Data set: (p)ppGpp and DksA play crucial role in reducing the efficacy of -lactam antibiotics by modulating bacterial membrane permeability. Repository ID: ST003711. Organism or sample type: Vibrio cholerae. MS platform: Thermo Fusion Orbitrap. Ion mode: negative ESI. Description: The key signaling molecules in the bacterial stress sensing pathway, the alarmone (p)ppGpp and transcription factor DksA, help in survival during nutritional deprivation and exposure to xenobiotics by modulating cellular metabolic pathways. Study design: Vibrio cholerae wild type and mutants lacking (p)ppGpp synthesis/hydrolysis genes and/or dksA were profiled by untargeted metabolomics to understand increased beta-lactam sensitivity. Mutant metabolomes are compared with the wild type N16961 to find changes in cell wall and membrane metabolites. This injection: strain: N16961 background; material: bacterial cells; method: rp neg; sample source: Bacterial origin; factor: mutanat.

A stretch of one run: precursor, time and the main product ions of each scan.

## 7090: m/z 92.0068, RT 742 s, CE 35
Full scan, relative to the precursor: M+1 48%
main peaks, above 15% of base peak: 62.249 74.774 75.356 80.730 88.634 89.464

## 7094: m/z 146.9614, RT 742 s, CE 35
main peaks, above 15% of base peak: 61.988

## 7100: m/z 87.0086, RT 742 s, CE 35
main peaks, above 15% of base peak: 55.649 61.146 61.887 66.192 69.270 73.448 80.853 85.379

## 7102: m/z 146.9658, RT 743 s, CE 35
main peaks, above 15% of base peak: 61.988

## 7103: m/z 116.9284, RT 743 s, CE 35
main peaks, above 15% of base peak: 99.926 116.928 | other peaks, below 15%: 73.029 107.110

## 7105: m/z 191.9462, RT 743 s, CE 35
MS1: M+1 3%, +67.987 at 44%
main peaks, above 15% of base peak: 61.988 | other peaks, below 15%: 117.923 131.134 163.914 163.951 185.138

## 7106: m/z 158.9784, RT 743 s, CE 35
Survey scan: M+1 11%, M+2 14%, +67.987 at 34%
main peaks, above 15% of base peak: 102.988 130.983 | other peaks, below 15%: 68.995 70.998 75.949 86.993

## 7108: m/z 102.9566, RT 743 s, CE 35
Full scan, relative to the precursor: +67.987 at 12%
main peaks, above 15% of base peak: 51.229 53.189 66.970 74.961 80.033 91.391

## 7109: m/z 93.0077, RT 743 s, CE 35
main peaks, above 15% of base peak: 52.593 54.205 57.059 58.012 59.700 87.167

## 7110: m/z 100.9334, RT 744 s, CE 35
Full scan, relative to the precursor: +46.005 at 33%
main peaks, above 15% of base peak: 51.266 75.304 77.372 80.151 95.118 98.189

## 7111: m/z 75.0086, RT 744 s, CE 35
main peaks, above 15% of base peak: 50.522 53.727 64.503 64.818 64.821 72.855 75.008

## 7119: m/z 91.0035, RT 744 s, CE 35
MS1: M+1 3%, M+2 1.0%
main peaks, above 15% of base peak: 53.932 61.949 65.855 68.471

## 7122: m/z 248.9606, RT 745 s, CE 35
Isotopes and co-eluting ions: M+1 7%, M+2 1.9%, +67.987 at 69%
main peaks, above 15% of base peak: 112.985 | other peaks, below 15%: 92.919 124.895 132.837 136.909 138.950

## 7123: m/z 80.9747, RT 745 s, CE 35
main peaks, above 15% of base peak: 50.151 60.017 62.327 66.088 73.169

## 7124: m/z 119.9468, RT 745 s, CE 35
main peaks, above 15% of base peak: 61.988 | other peaks, below 15%: 87.907 87.973 98.110

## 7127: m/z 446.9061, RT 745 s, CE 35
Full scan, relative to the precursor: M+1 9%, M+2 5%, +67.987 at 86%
main peaks, above 15% of base peak: 146.961 174.956 242.943 | other peaks, below 15%: 107.056 112.972 158.978 175.969 192.016 203.911

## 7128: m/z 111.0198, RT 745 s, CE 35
main peaks, above 15% of base peak: 78.959 82.948 91.893 111.020

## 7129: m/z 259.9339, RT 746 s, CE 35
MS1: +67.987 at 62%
main peaks, above 15% of base peak: 61.988 191.946 | other peaks, below 15%: 53.014 56.079 74.908 96.975 104.097 151.038 163.951 233.896

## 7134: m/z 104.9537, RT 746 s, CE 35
main peaks, above 15% of base peak: 66.129 82.435 88.661 95.676

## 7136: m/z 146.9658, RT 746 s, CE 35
main peaks, above 15% of base peak: 61.988

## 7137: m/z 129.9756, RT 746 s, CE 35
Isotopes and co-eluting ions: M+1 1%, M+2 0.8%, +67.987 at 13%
main peaks, above 15% of base peak: 61.988

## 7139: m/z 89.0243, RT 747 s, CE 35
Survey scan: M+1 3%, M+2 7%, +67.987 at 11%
main peaks, above 15% of base peak: 52.663 55.801 60.246 65.815 68.946 75.837 89.024

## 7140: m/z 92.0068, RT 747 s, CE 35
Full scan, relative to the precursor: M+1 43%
main peaks, above 15% of base peak: 54.033 85.934 87.987

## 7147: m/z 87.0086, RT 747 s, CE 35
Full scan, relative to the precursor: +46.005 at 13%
main peaks, above 15% of base peak: 58.287 71.802 77.132

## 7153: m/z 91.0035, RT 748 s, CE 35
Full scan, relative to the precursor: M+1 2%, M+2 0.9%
main peaks, above 15% of base peak: 54.945 68.508 70.901 77.204

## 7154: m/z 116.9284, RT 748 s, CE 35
main peaks, above 15% of base peak: 73.029 99.926 116.928 | other peaks, below 15%: 88.934 103.053

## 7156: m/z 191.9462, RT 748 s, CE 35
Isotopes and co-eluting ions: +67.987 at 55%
main peaks, above 15% of base peak: 61.988 | other peaks, below 15%: 92.899 163.951 189.960

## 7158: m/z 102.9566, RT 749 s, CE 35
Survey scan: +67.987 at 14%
main peaks, above 15% of base peak: 57.302 67.011 69.542 72.464 73.668 80.120 90.236 94.720 99.330 100.106

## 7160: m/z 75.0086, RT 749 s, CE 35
main peaks, above 15% of base peak: 69.247 72.540 73.061 75.008 75.011

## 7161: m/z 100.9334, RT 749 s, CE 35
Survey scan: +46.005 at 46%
main peaks, above 15% of base peak: 57.744 61.576 61.671 63.307 70.816 77.778 81.598 83.843 95.930

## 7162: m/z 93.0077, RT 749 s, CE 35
main peaks, above 15% of base peak: 56.379 75.908

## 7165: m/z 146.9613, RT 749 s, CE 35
main peaks, above 15% of base peak: 61.988

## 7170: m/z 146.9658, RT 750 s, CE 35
main peaks, above 15% of base peak: 61.988

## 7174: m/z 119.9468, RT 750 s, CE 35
main peaks, above 15% of base peak: 61.988 | other peaks, below 15%: 69.041 71.970 74.949

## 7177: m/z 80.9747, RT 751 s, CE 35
main peaks, above 15% of base peak: 50.445 55.620 59.923 63.049 65.844

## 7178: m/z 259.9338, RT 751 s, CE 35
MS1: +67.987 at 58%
main peaks, above 15% of base peak: 61.988 163.951 191.946 | other peaks, below 15%: 51.073 54.038 142.136 158.159 180.912

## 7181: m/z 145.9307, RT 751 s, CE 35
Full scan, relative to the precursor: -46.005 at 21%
main peaks, above 15% of base peak: 59.154 61.988 75.334 84.665 86.647 87.126 110.230 111.838 124.107

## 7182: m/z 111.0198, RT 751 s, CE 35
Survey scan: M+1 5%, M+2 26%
main peaks, above 15% of base peak: 71.999 72.724 78.959 79.927

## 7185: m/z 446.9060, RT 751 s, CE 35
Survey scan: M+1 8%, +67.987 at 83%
main peaks, above 15% of base peak: 146.961 174.956 242.944 | other peaks, below 15%: 61.988 68.941 149.983 149.990 150.004 158.978 369.667

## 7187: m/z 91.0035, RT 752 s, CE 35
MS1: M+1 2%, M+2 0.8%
main peaks, above 15% of base peak: 50.443 62.639 62.670 67.748 71.982

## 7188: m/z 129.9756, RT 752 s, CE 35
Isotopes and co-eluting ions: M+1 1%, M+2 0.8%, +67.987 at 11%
main peaks, above 15% of base peak: 61.988

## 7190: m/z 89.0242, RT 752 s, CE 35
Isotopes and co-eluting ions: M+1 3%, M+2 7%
main peaks, above 15% of base peak: 55.402 62.660 63.612 63.833 65.537 65.850 68.919 72.712 89.024

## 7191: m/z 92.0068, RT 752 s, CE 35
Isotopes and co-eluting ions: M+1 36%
main peaks, above 15% of base peak: 50.979 52.477

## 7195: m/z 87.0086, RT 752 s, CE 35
main peaks, above 15% of base peak: 51.030 51.444 53.884 54.616 54.796 57.164 57.696 62.796 64.156 69.800

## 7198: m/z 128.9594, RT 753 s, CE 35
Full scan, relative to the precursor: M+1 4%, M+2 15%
main peaks, above 15% of base peak: 53.552 55.259 72.335 98.939 108.111 110.135 126.712

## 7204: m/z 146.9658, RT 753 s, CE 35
main peaks, above 15% of base peak: 61.988

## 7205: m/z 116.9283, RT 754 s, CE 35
main peaks, above 15% of base peak: 73.029 99.926 116.928 | other peaks, below 15%: 100.926

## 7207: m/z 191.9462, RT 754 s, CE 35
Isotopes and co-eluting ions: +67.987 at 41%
main peaks, above 15% of base peak: 61.988 | other peaks, below 15%: 52.952 56.381 64.287 78.235 79.284 123.059 130.512 174.523 180.499

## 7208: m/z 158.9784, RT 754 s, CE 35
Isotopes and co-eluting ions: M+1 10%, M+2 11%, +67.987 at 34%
main peaks, above 15% of base peak: 102.988 130.983 | other peaks, below 15%: 68.995 69.018 86.993 89.967 98.972 111.965 147.949

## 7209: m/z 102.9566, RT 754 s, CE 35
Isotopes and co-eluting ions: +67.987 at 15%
main peaks, above 15% of base peak: 54.737 61.310 72.730 73.189 76.548 89.948

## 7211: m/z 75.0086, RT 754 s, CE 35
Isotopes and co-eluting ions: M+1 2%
main peaks, above 15% of base peak: 50.356 53.143 54.097 59.614 60.656 63.905 75.008

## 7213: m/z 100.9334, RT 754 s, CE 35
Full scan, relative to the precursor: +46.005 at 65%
main peaks, above 15% of base peak: 58.547 58.740 62.333 64.545 67.224 68.783 72.801 73.644 74.020 98.659

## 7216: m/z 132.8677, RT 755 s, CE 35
main peaks, above 15% of base peak: 86.014 101.933 115.920 132.867

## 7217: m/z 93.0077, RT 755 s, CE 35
main peaks, above 15% of base peak: 61.931 62.601 74.851 75.809 77.590

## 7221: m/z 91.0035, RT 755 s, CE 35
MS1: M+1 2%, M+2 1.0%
main peaks, above 15% of base peak: 50.425 54.297 62.369 64.039 73.480 78.660

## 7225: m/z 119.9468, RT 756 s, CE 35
main peaks, above 15% of base peak: 61.988 | other peaks, below 15%: 55.508 58.342 64.653

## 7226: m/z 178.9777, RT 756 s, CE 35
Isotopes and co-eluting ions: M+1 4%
main peaks, above 15% of base peak: 90.998 134.988 178.978 | other peaks, below 15%: 66.994 114.892 122.958 124.127 127.096

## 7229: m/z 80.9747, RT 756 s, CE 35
main peaks, above 15% of base peak: 51.061 52.042 55.019 63.085

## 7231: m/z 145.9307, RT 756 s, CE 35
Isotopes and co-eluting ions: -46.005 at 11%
main peaks, above 15% of base peak: 55.066 59.013 61.988 92.995

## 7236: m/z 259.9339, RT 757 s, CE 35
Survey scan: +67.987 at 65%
main peaks, above 15% of base peak: 61.988 149.997 150.010 150.016 191.946 | other peaks, below 15%: 57.987 83.050 104.973 117.862 235.801

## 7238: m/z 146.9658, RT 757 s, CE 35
main peaks, above 15% of base peak: 61.988

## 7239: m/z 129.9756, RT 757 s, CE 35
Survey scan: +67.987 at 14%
main peaks, above 15% of base peak: 61.988 | other peaks, below 15%: 66.912 82.031 88.040

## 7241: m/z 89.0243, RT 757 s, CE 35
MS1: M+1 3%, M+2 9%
main peaks, above 15% of base peak: 54.735 73.679 75.801 89.024 | other peaks, below 15%: 54.003 61.226 70.859 78.667

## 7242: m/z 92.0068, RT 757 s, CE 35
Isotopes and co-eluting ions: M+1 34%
main peaks, above 15% of base peak: 52.530 52.963 55.594 59.987 60.341 63.491 63.531 64.136 70.392 88.067

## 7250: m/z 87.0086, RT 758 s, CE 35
main peaks, above 15% of base peak: 50.122 61.061 72.191 80.929 81.540

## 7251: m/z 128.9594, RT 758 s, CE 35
main peaks, above 15% of base peak: 53.640 55.703 56.057 57.982 70.991 74.179 88.730 106.287

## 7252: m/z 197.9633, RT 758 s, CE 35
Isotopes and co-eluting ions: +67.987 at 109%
main peaks, above 15% of base peak: 61.988 | other peaks, below 15%: 108.935 129.975 190.908

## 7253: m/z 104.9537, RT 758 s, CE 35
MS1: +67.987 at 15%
main peaks, above 15% of base peak: 62.351 72.846

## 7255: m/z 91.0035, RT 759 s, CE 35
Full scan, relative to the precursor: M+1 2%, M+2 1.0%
main peaks, above 15% of base peak: 50.649 51.871 62.495 63.823 64.357 67.929 72.169 72.397 77.335 78.587

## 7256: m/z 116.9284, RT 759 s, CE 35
main peaks, above 15% of base peak: 73.029 99.926 116.928 | other peaks, below 15%: 59.014 62.986

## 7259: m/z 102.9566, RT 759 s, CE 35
main peaks, above 15% of base peak: 51.750 54.612 62.579 74.875 79.453 89.901

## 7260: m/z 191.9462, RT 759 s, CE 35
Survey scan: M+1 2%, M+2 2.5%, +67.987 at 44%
main peaks, above 15% of base peak: 61.988 | other peaks, below 15%: 131.831 139.839 167.090

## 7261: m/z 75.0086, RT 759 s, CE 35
main peaks, above 15% of base peak: 50.920 51.270 52.676 72.489 75.008

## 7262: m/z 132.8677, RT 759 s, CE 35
main peaks, above 15% of base peak: 50.925 101.891 107.023 132.867

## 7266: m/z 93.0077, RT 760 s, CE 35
main peaks, above 15% of base peak: 51.206 64.856

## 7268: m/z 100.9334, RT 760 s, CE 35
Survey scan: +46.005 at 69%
main peaks, above 15% of base peak: 50.484 52.341 61.875 71.003

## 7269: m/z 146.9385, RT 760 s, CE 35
main peaks, above 15% of base peak: 61.988

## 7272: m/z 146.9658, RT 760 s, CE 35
main peaks, above 15% of base peak: 61.988

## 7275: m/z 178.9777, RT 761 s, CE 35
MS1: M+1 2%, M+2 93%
main peaks, above 15% of base peak: 90.998 94.993 134.988 178.978 | other peaks, below 15%: 105.858

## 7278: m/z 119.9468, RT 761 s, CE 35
main peaks, above 15% of base peak: 61.988 | other peaks, below 15%: 51.205 72.551 74.758 79.072 84.642 97.592 97.965 98.279 117.592

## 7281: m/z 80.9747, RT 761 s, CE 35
main peaks, above 15% of base peak: 60.410 65.935 79.470

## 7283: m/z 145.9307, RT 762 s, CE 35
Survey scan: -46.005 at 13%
main peaks, above 15% of base peak: 61.988 67.391 67.797 87.006 129.121

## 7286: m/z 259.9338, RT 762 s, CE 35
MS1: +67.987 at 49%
main peaks, above 15% of base peak: 54.452 61.988 191.946 | other peaks, below 15%: 54.506 64.958 73.697 95.644 115.300 150.258

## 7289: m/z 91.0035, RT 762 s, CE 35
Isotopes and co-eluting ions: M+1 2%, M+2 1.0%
main peaks, above 15% of base peak: 68.742 80.212

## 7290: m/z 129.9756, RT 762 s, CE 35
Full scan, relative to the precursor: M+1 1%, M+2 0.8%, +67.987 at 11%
main peaks, above 15% of base peak: 61.988 | other peaks, below 15%: 50.721 51.887 65.559 67.386 119.417 120.624 124.797

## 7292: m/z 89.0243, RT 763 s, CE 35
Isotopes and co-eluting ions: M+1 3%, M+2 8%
main peaks, above 15% of base peak: 64.928 79.948 87.023 89.024

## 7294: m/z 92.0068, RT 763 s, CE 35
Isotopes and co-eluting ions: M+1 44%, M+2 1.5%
main peaks, above 15% of base peak: 62.698 68.990 71.263 87.602

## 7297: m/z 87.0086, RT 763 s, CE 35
main peaks, above 15% of base peak: 56.957 58.019 61.913 63.033 63.084 71.051 77.093 77.110 80.096 82.923

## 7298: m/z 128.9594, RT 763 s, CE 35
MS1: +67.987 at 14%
main peaks, above 15% of base peak: 59.109 100.175 100.940 117.082

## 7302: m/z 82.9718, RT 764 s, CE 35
main peaks, above 15% of base peak: 50.191 65.197 66.137 80.862 81.459

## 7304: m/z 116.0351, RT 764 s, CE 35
main peaks, above 15% of base peak: 62.327 64.340 88.779 90.440 99.925 102.878

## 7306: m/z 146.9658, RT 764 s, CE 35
main peaks, above 15% of base peak: 61.988

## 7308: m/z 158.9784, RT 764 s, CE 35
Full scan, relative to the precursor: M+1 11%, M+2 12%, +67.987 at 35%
main peaks, above 15% of base peak: 102.988 130.983 | other peaks, below 15%: 66.924 121.914

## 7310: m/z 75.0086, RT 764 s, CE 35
main peaks, above 15% of base peak: 63.140 66.924 75.008

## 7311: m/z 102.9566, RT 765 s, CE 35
main peaks, above 15% of base peak: 66.546 79.930 80.994

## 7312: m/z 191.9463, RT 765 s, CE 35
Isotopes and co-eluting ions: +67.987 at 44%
main peaks, above 15% of base peak: 61.988 | other peaks, below 15%: 59.546 63.622 69.771 77.330 87.818 91.140

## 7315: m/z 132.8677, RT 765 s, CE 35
main peaks, above 15% of base peak: 66.589 71.283 132.867

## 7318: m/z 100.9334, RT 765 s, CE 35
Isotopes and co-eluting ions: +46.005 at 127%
main peaks, above 15% of base peak: 53.335 57.034 66.083 80.277 82.895 83.816 85.417 97.286

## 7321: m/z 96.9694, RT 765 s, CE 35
main peaks, above 15% of base peak: 78.959 79.957 | other peaks, below 15%: 57.010

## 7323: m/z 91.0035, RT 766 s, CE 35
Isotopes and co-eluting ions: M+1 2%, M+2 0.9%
main peaks, above 15% of base peak: 53.283 69.234 73.677
